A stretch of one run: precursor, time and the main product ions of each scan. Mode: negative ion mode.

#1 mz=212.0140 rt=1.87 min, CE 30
92.0488 29
134.0267 6
136.0419 22
140.9999 35
146.0959 49
148.1114 100
156.0108 22

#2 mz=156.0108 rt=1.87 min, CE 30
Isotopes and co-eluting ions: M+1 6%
78.9717 2
79.9793 2
82.9586 1
92.0489 45
156.0108 100

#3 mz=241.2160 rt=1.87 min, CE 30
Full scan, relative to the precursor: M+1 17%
240.8697 2
241.1562 1
241.1694 1
241.2159 100
241.2932 1

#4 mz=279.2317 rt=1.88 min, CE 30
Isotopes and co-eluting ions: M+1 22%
279.1346 1
279.2316 100
279.3067 1

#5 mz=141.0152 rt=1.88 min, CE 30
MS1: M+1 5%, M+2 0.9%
107.5043 92
108.4635 100
114.0942 80

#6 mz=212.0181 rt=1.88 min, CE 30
92.0489 31
134.0266 6
136.0421 26
140.9998 35
146.0959 47
148.1115 100
156.0109 23

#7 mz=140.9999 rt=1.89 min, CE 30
74.0252 94
127.9621 100

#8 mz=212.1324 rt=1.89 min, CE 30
92.0489 35
134.0262 6
136.0419 24
140.9998 35
146.0958 48
148.1115 100
156.0110 22

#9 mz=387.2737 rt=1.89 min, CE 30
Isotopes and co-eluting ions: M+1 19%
97.0886 22
141.0153 24
198.2071 100
304.2216 23
325.1907 24
331.3829 25

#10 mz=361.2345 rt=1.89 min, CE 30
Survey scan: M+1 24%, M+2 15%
198.0466 1
279.2317 100
361.2345 13

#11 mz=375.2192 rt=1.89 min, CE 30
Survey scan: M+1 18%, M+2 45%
279.2316 100

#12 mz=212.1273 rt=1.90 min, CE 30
92.0489 33
134.0264 6
136.0420 23
140.9998 35
146.0958 50
148.1114 100
156.0106 22

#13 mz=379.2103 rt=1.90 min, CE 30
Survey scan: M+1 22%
78.9641 3
96.9747 1
98.9702 59
279.2316 100
280.2346 6
281.2394 9

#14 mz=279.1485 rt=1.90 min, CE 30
279.1587 1
279.2315 100
279.3051 1
279.3246 1

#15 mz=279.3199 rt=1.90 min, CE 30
261.2212 100

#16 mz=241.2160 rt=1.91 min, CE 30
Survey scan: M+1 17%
240.8697 1
241.1423 1
241.2161 100
241.2743 1

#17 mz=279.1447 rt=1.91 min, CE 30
279.1370 1
279.2316 100
279.3054 1

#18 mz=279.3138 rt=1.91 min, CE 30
261.2206 100

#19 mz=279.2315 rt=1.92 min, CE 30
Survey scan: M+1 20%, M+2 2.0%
279.1389 1
279.2315 100
279.3036 1

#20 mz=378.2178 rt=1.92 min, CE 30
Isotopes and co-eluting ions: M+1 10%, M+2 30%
279.2313 37
280.1991 2
280.2350 100

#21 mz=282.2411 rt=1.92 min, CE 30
199.0788 1
282.2410 100

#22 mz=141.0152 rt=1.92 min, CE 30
98.9085 56
132.0340 64
135.7536 69
141.0190 100

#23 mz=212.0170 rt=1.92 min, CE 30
92.0488 28
134.0266 5
136.0423 22
140.9997 30
146.0958 48
148.1115 100
156.0109 20

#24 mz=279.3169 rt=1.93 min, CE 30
279.1579 1
279.2317 100
279.3263 1

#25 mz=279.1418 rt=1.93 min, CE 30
279.1758 1
279.2316 100
279.3063 1

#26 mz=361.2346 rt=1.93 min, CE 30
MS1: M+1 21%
279.1581 1
279.2317 100
361.2346 13

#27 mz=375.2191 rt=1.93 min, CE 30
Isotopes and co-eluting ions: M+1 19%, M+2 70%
279.2316 100

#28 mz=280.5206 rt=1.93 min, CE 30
70.0569 100
70.0618 55
262.2246 44

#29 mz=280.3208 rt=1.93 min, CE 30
70.0568 100
70.0617 59

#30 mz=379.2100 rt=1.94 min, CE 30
78.9641 4
96.9747 1
98.9702 59
279.2315 100
280.2357 5
281.2384 11

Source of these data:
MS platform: Thermo Q Exactive Plus Orbitrap
Preparation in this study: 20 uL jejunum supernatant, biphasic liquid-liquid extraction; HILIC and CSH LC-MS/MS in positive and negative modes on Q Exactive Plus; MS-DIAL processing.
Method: CSH, negative mode
Run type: pooled QC
Run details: material: Jejunum
Project: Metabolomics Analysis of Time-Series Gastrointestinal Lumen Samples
